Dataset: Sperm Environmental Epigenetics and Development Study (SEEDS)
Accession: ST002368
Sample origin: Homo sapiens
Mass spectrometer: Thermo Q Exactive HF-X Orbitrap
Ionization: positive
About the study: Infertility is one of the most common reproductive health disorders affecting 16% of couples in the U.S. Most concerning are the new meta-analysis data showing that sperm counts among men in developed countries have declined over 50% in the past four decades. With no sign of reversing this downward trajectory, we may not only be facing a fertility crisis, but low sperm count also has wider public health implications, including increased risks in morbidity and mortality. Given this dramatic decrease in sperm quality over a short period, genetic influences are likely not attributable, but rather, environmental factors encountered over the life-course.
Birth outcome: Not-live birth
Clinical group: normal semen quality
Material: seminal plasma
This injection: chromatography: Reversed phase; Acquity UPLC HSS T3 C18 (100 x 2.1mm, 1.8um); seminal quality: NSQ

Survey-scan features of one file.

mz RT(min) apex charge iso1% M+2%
111.0077 1.85 2.7e6 - - -
307.0831 1.85 2.4e6 - - -
315.6456 1.85 2.3e6 2 32 -
148.9759 1.85 1.8e6 - - -
129.0184 1.85 1.7e6 - - -
339.6505 1.85 1.4e6 - - -
274.1032 1.85 1.0e6 - - -
132.1055 1.87 2.2e7 - - -
132.1072 1.87 8.2e6 - - -
434.2014 1.87 6.9e6 - - -
262.0910 1.87 4.7e6 - - -
87.0441 1.87 4.1e6 - - -
240.1090 1.87 4.1e6 - - -
473.7149 1.87 4.1e6 2 41 -
358.1476 1.87 2.1e6 - - -
359.1560 1.87 1.5e6 - - -
263.1600 1.87 1.1e6 - - -
274.9483 1.87 8.7e5 - - -
488.2351 1.89 6.5e6 1 22 -
173.0785 1.89 4.9e6 - - -
282.1910 1.89 2.8e6 - - -
332.1214 1.89 1.6e6 - - -
74.0237 1.89 8.4e5 - - -
263.1963 1.91 1.9e7 1 14 -
244.0791 1.91 5.5e6 - - -
87.0935 1.91 5.1e6 - - -
317.1155 1.91 3.2e6 - - -
432.2379 1.91 3.0e6 - - -
216.0542 1.91 2.6e6 - - -
204.0631 1.91 2.5e6 - - -
75.0316 1.91 2.5e6 - - -
285.1783 1.91 2.3e6 - - -
138.0550 1.91 1.8e6 - - -
73.0285 1.91 1.7e6 - - -
301.1431 1.91 1.5e6 - - -
447.2015 1.91 1.3e6 - - -
339.0975 1.91 1.1e6 - - -
347.1486 1.91 9.1e5 - - -
316.1365 1.91 9.0e5 - - -
176.0658 1.93 7.5e6 - - -
158.1176 1.93 1.2e6 - - -
329.1431 1.93 7.8e5 - - -
133.0989 1.95 2.1e7 1 8 -
132.1300 1.95 7.3e6 - - -
132.0908 1.95 5.0e6 - - -
232.0266 1.95 2.5e6 - - -
203.0526 1.95 1.8e6 - - -
132.1139 1.97 5.7e6 - - -
231.0838 1.97 8.4e5 - - -
182.0813 2.01 1.2e7 - - -
120.9809 2.01 8.5e6 - - -
127.0370 2.01 7.2e6 - - -
230.1135 2.01 3.3e6 2 20 -
338.1688 2.01 2.8e6 2 25 -
344.1339 2.01 2.4e6 1 16 -
158.0813 2.01 1.2e6 - - -
231.0976 2.01 1.2e6 - - -
323.8176 2.01 7.8e5 - - -
204.9795 2.04 8.5e6 - - -
189.0071 2.04 6.9e6 - - -
87.0441 2.04 6.1e6 - - -
105.0547 2.04 4.6e6 - - -
259.0924 2.04 2.5e6 - - -
207.0177 2.04 1.9e6 - - -
221.9822 2.04 1.1e6 - - -
188.1156 2.04 8.4e5 - - -
362.8440 2.04 8.3e5 - - -
183.0908 2.04 8.1e5 - - -
296.1128 2.04 7.7e5 - - -
350.8406 2.06 1.8e7 3 49 -
118.1227 2.06 1.2e7 - - -
150.9689 2.06 1.1e7 - - -
132.9583 2.06 9.3e6 - - -
84.9598 2.06 8.5e6 - - -
149.9611 2.06 6.6e6 1 3 -
229.1239 2.06 3.6e6 2 25 -
140.0683 2.06 3.0e6 - - -
525.7580 2.06 2.6e6 2 51 -
314.1233 2.06 2.4e6 1 13 -
124.0371 2.06 9.7e5 - - -
281.0744 2.06 8.6e5 - - -
266.6398 2.09 1.6e7 2 23 -
91.0390 2.09 4.8e6 - - -
257.6345 2.09 3.3e6 2 19 -
86.0601 2.09 1.9e6 - - -
97.0077 2.09 8.5e5 - - -
248.6292 2.09 8.3e5 - - -
274.1032 2.09 8.2e5 - - -
186.1490 2.11 2.8e6 - - -
123.9455 2.11 1.2e6 - - -
332.7551 2.11 8.7e5 - - -
105.0034 2.11 7.7e5 - - -
105.9349 2.11 7.6e5 - - -
120.9809 2.14 1.2e7 - - -
136.9533 2.14 1.1e7 1 3 9
85.0284 2.14 8.3e6 1 6 -
98.9842 2.14 4.1e6 - - -
415.6922 2.14 3.8e6 2 33 -
372.9442 2.14 3.4e6 2 39 -
415.9430 2.14 3.0e6 - - -
